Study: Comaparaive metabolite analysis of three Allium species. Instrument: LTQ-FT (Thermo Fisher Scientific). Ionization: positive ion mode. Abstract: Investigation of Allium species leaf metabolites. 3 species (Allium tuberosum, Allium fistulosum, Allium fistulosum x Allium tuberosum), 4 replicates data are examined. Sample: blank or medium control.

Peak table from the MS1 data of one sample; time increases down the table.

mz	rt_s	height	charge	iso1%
371.102	3220	4.2e4	-	-
829.265	3220	2.1e4	-	-
445.122	3220	2.0e4	-	-
685.177	3220	1.6e4	-	-
379.046	3220	1.5e4	-	-
1039.497	3222	4.1e4	-	-
942.292	3222	2.7e4	-	-
758.281	3222	2.1e4	-	-
663.343	3222	1.8e4	-	-
1272.793	3222	1.5e4	-	-
742.184	3222	9.4e3	-	-
1079.272	3224	2.9e4	-	-
694.501	3224	2.3e4	-	-
703.233	3224	1.8e4	-	-
817.995	3224	1.2e4	-	-
382.030	3225	4.0e4	-	-
811.387	3225	2.1e4	-	-
756.246	3225	1.8e4	-	-
818.922	3225	1.3e4	-	-
1162.356	3225	1.2e4	-	-
688.188	3227	1.9e4	-	-
719.213	3227	1.5e4	-	-
852.234	3227	1.4e4	-	-
864.218	3227	9.8e3	-	-
932.229	3229	3.0e4	-	-
811.406	3229	2.3e4	-	-
966.307	3229	2.2e4	-	-
718.215	3229	2.0e4	-	-
703.188	3229	1.8e4	-	-
776.153	3229	1.2e4	-	-
1038.494	3231	6.4e4	-	-
704.200	3231	3.2e4	-	-
792.231	3231	2.2e4	-	-
376.027	3231	1.8e4	-	-
608.271	3231	1.7e4	-	-
642.237	3231	1.6e4	-	-
1101.667	3231	1.4e4	-	-
611.301	3231	1.4e4	-	-
930.208	3231	1.2e4	-	-
965.257	3231	9.4e3	-	-
1073.319	3233	2.8e4	-	-
948.208	3233	2.6e4	-	-
717.250	3233	1.6e4	-	-
311.996	3235	3.9e4	-	-
1078.274	3235	3.0e4	-	-
461.332	3235	2.2e4	-	-
628.219	3235	2.2e4	-	-
894.282	3236	2.1e4	-	-
1006.254	3236	2.0e4	-	-
866.294	3236	1.4e4	-	-
1086.335	3238	4.8e4	-	-
1001.297	3238	2.4e4	-	-
694.501	3238	2.1e4	-	-
1089.336	3238	2.0e4	-	-
667.194	3238	1.8e4	-	-
1272.694	3238	1.5e4	-	-
380.038	3240	3.5e4	-	-
928.274	3240	2.5e4	-	-
629.185	3240	1.2e4	-	-
871.165	3242	1.9e4	-	-
800.165	3242	1.8e4	-	-
377.047	3242	1.6e4	-	-
850.279	3244	3.2e4	-	-
866.238	3244	2.7e4	-	-
812.998	3244	1.9e4	-	-
1119.737	3244	1.8e4	-	-
929.207	3244	1.7e4	-	-
875.184	3244	1.6e4	-	-
850.204	3244	1.5e4	-	-
779.213	3244	1.0e4	-	-
858.211	3246	3.6e4	-	-
1005.254	3246	3.5e4	-	-
938.268	3246	3.0e4	-	-
855.192	3246	1.8e4	-	-
376.027	3246	1.2e4	-	-
1003.255	3247	4.6e4	-	-
893.283	3247	3.1e4	-	-
891.239	3247	2.9e4	-	-
1077.276	3247	2.9e4	-	-
818.989	3247	2.5e4	-	-
954.868	3247	2.2e4	-	-
817.265	3247	2.1e4	-	-
877.270	3247	1.9e4	-	-
852.398	3247	1.6e4	-	-
891.286	3249	5.3e4	-	-
797.404	3249	3.1e4	-	-
818.217	3249	2.6e4	-	-
684.261	3249	1.7e4	-	-
899.641	3249	1.5e4	-	-
641.576	3251	2.4e4	-	-
612.212	3251	1.9e4	-	-
865.316	3251	1.5e4	-	-
553.265	3253	3.4e4	-	-
540.950	3253	2.9e4	-	-
852.219	3253	1.5e4	-	-
1074.318	3255	2.9e4	-	-
739.379	3255	2.2e4	-	-
1019.227	3255	2.2e4	-	-
851.280	3255	2.0e4	-	-
1042.487	3255	1.6e4	-	-
968.304	3255	1.6e4	-	-
1040.327	3255	1.3e4	-	-
1124.761	3257	2.4e4	-	-
810.456	3257	1.3e4	-	-
553.598	3258	2.6e4	-	-
810.390	3258	2.2e4	-	-
953.864	3258	2.2e4	-	-
378.021	3258	1.9e4	-	-
866.294	3258	1.6e4	-	-
778.217	3258	1.5e4	-	-
778.204	3258	1.2e4	-	-
940.249	3258	1.0e4	-	-
609.233	3258	9.9e3	-	-
941.293	3260	6.5e4	-	-
643.591	3260	3.2e4	-	-
1089.336	3260	2.3e4	-	-
758.281	3260	2.2e4	-	-
938.319	3260	1.9e4	-	-
797.149	3260	1.8e4	-	-
810.871	3260	1.8e4	-	-
855.253	3260	1.8e4	-	-
1272.696	3260	1.8e4	-	-
609.210	3260	1.6e4	-	-
610.246	3260	1.5e4	-	-
892.240	3260	1.4e4	-	-
381.037	3262	6.5e4	-	-
850.237	3262	5.6e4	-	-
1004.256	3262	4.1e4	-	-
946.209	3262	3.9e4	-	-
723.383	3262	3.5e4	-	-
810.441	3262	2.7e4	-	-
1020.227	3262	2.2e4	-	-
815.997	3262	2.1e4	-	-
924.302	3262	2.0e4	-	-
818.923	3262	1.9e4	-	-
376.051	3262	1.6e4	-	-
1072.318	3264	3.1e4	-	-
1118.735	3264	3.0e4	-	-
642.201	3264	2.5e4	-	-
791.224	3264	1.9e4	-	-
939.269	3264	1.9e4	-	-
868.267	3266	4.0e4	1	49
1041.494	3266	3.9e4	-	-
1015.312	3266	3.1e4	-	-
628.220	3266	1.8e4	-	-
897.608	3266	1.5e4	-	-
927.276	3268	5.3e4	-	-
790.234	3268	4.0e4	1	61
854.251	3268	3.8e4	-	-
865.296	3268	2.4e4	-	-
741.182	3268	2.0e4	-	-
925.254	3268	1.8e4	-	-
855.188	3268	1.7e4	-	-
810.372	3268	1.6e4	-	-
864.220	3268	1.5e4	-	-
856.187	3268	1.5e4	-	-
850.206	3268	1.4e4	-	-
1040.525	3268	9.2e3	-	-
857.210	3269	6.2e4	-	-
1000.297	3269	4.3e4	1	71
851.237	3269	4.0e4	-	-
1078.276	3269	3.1e4	-	-
594.160	3269	2.2e4	-	-
461.332	3269	2.1e4	-	-
553.362	3269	2.1e4	-	-
792.447	3269	2.0e4	-	-
792.269	3269	1.9e4	-	-
818.265	3269	1.8e4	-	-
811.444	3269	1.6e4	-	-
1123.551	3269	1.1e4	-	-
644.220	3269	1.1e4	-	-
873.186	3271	6.1e4	1	66
1088.335	3271	3.1e4	-	-
611.278	3271	2.7e4	-	-
778.252	3271	2.4e4	-	-
666.608	3271	2.2e4	-	-
929.207	3271	1.2e4	-	-
872.166	3271	1.1e4	-	-
1013.315	3273	6.1e4	1	84
1126.698	3273	5.2e4	-	-
931.231	3273	4.4e4	-	-
378.044	3273	2.5e4	-	-
815.198	3273	1.5e4	-	-
1039.458	3273	1.1e4	-	-
999.299	3275	5.5e4	-	-
814.993	3275	4.3e4	-	-
780.231	3275	3.2e4	-	-
1006.253	3275	1.9e4	-	-
873.163	3275	1.4e4	-	-
803.248	3275	1.4e4	-	-
781.174	3275	9.0e3	-	-
945.209	3277	6.4e4	-	-
965.305	3277	3.4e4	1	76
1273.748	3279	5.5e4	-	-
613.169	3279	2.7e4	-	-
1019.227	3279	2.1e4	-	-
792.230	3279	1.9e4	-	-
859.212	3279	1.7e4	-	-
999.269	3279	1.2e4	-	-
309.999	3280	6.4e4	-	-
685.440	3280	3.3e4	-	-
894.285	3280	2.4e4	-	-
899.640	3280	1.9e4	-	-
800.165	3280	1.8e4	-	-
784.191	3280	1.7e4	-	-
965.253	3280	1.4e4	-	-
1021.226	3282	2.0e4	-	-
611.159	3282	1.5e4	-	-
811.405	3284	2.6e4	-	-
744.198	3284	2.0e4	-	-
1125.733	3284	1.9e4	-	-
778.251	3284	1.8e4	-	-
1271.789	3284	1.7e4	1	73
866.294	3284	1.0e4	-	-
702.202	3286	2.0e4	-	-
829.266	3286	1.9e4	-	-
519.141	3286	1.5e4	-	-
378.048	3286	1.1e4	-	-
777.221	3288	2.9e4	-	-
628.186	3290	4.5e4	-	-
271.189	3290	1.7e4	-	-
280.249	3290	1.6e4	-	-
781.231	3290	1.4e4	-	-
469.348	3290	9.5e3	-	-
684.261	3292	2.3e4	-	-
726.468	3292	1.9e4	-	-
680.484	3292	1.7e4	-	-
737.364	3292	1.5e4	-	-
702.232	3292	1.5e4	-	-
668.180	3292	1.5e4	-	-
777.208	3292	1.2e4	-	-
1253.546	3294	5.1e4	1	77
594.159	3294	1.9e4	-	-
892.239	3294	1.8e4	-	-
1274.752	3294	1.7e4	-	-
716.216	3294	1.5e4	-	-
645.210	3296	2.0e4	-	-
649.128	3298	2.4e4	-	-
967.304	3298	1.7e4	-	-
1119.738	3298	1.5e4	-	-
470.359	3299	2.7e4	-	-
852.395	3303	2.8e4	-	-
609.213	3303	1.2e4	-	-
539.619	3305	2.3e4	-	-
1495.672	3305	2.0e4	-	-
844.460	3305	2.0e4	-	-
818.399	3305	1.5e4	-	-
1139.620	3305	1.3e4	1	86
810.470	3306	2.3e4	-	-
579.271	3306	2.1e4	-	-
811.886	3306	1.2e4	-	-
811.389	3308	3.8e4	-	-
571.330	3308	2.4e4	-	-
1081.191	3308	1.7e4	-	-
609.230	3308	1.7e4	-	-
570.819	3308	1.3e4	-	-
1217.599	3308	1.0e4	-	-
235.178	3309	5.8e4	-	-
378.029	3309	4.5e4	-	-
1080.221	3309	3.0e4	3	177
811.941	3309	1.4e4	-	-
810.480	3309	1.0e4	-	-
553.931	3312	4.0e4	-	-
541.616	3312	3.6e4	-	-
309.994	3312	2.8e4	-	-
820.155	3312	2.7e4	-	-
1115.021	3312	1.6e4	2	70
611.299	3312	1.2e4	-	-
1141.662	3314	2.1e4	-	-
920.159	3314	1.3e4	-	-
1080.858	3314	1.2e4	-	-
820.405	3316	2.1e4	-	-
1101.734	3318	1.3e4	-	-
811.877	3318	1.2e4	-	-
1116.562	3318	1.1e4	-	-
309.008	3318	9.8e3	-	-
313.992	3319	3.7e4	-	-
1101.667	3319	3.1e4	-	-
541.618	3319	3.0e4	-	-
534.938	3319	2.5e4	3	90
641.272	3319	2.1e4	-	-
829.876	3319	1.9e4	-	-
311.990	3319	1.8e4	-	-
1104.710	3319	1.7e4	-	-
1254.540	3319	1.3e4	-	-
1218.610	3319	9.8e3	-	-
810.295	3322	1.1e4	-	-
1102.670	3325	2.6e4	1	37
553.588	3325	1.4e4	-	-
553.932	3327	4.0e4	-	-
609.313	3327	3.6e4	-	-
415.198	3327	3.5e4	-	-
553.254	3327	3.4e4	-	-
415.449	3327	3.1e4	-	-
626.347	3327	2.7e4	-	-
811.456	3327	2.7e4	-	-
547.937	3327	2.5e4	3	89
811.941	3327	2.3e4	-	-
834.913	3327	2.2e4	-	-
609.222	3327	1.9e4	-	-
812.924	3327	1.8e4	-	-
609.330	3327	1.6e4	-	-
810.983	3327	1.5e4	-	-
1081.562	3327	1.5e4	-	-
810.321	3327	1.4e4	-	-
608.269	3327	1.3e4	-	-
1217.603	3327	9.9e3	-	-
811.377	3328	4.5e4	-	-
821.402	3329	1.5e4	-	-
1114.521	3331	1.6e4	-	-
553.271	3332	1.1e4	-	-
265.955	3334	5.7e4	-	-
829.374	3337	2.2e4	1	41
269.948	3337	1.7e4	-	-
236.184	3338	5.1e4	-	-
811.389	3338	4.2e4	-	-
380.033	3338	3.6e4	-	-
312.999	3338	3.1e4	-	-
820.657	3338	1.2e4	-	-
415.198	3340	1.4e4	-	-
818.985	3340	1.2e4	-	-
309.986	3341	1.1e4	-	-
308.005	3342	4.8e4	-	-
820.404	3344	1.8e4	-	-
1186.656	3344	1.7e4	-	-
810.486	3344	1.0e4	-	-
1119.732	3345	1.1e4	-	-
830.896	3347	1.6e4	-	-
1220.573	3347	1.0e4	-	-
810.472	3348	1.9e4	-	-
810.295	3351	1.3e4	-	-
821.410	3353	1.3e4	2	93
1147.095	3353	9.2e3	-	-
308.005	3354	5.1e4	-	-
534.939	3354	9.8e3	-	-
811.889	3356	1.3e4	-	-
415.450	3357	1.2e4	-	-
553.589	3357	1.2e4	-	-
1104.711	3358	1.1e4	-	-
626.346	3358	1.0e4	-	-
607.266	3360	1.5e4	-	-
609.229	3360	1.3e4	-	-
818.985	3361	1.3e4	-	-
571.330	3363	1.6e4	-	-
1254.539	3363	1.5e4	-	-
1119.730	3367	1.2e4	-	-
310.002	3372	5.2e4	-	-
380.033	3372	2.6e4	-	-
1104.710	3375	1.5e4	-	-
309.986	3375	1.1e4	-	-
609.232	3376	1.6e4	-	-
236.184	3377	4.3e4	-	-
810.484	3377	1.2e4	-	-
553.931	3379	3.5e4	-	-
810.321	3379	1.8e4	-	-
1101.733	3379	1.7e4	-	-
1362.771	3379	1.6e4	-	-
810.800	3379	1.2e4	-	-
610.317	3379	1.2e4	-	-
820.155	3379	1.1e4	-	-
822.399	3379	1.1e4	-	-
810.272	3379	1.1e4	-	-
1254.541	3385	1.3e4	-	-
415.198	3386	1.6e4	-	-
269.948	3386	1.5e4	-	-
267.951	3388	6.1e4	-	-
307.997	3388	4.6e4	-	-
313.992	3388	2.9e4	-	-
820.156	3388	1.1e4	-	-
236.184	3389	5.1e4	-	-
1140.624	3390	1.2e4	-	-
1361.210	3390	1.1e4	1	49
810.288	3390	9.3e3	-	-
235.183	3395	2.5e4	-	-
1186.655	3396	9.8e3	-	-
1217.600	3401	9.6e3	-	-
609.313	3404	3.0e4	-	-
821.397	3404	1.5e4	-	-
534.938	3404	1.4e4	-	-
313.992	3408	2.1e4	-	-
1081.224	3409	2.4e4	-	-
1495.682	3409	1.3e4	-	-
610.315	3409	1.0e4	-	-
818.900	3409	1.0e4	-	-
267.951	3411	6.1e4	-	-
265.954	3415	6.0e4	-	-
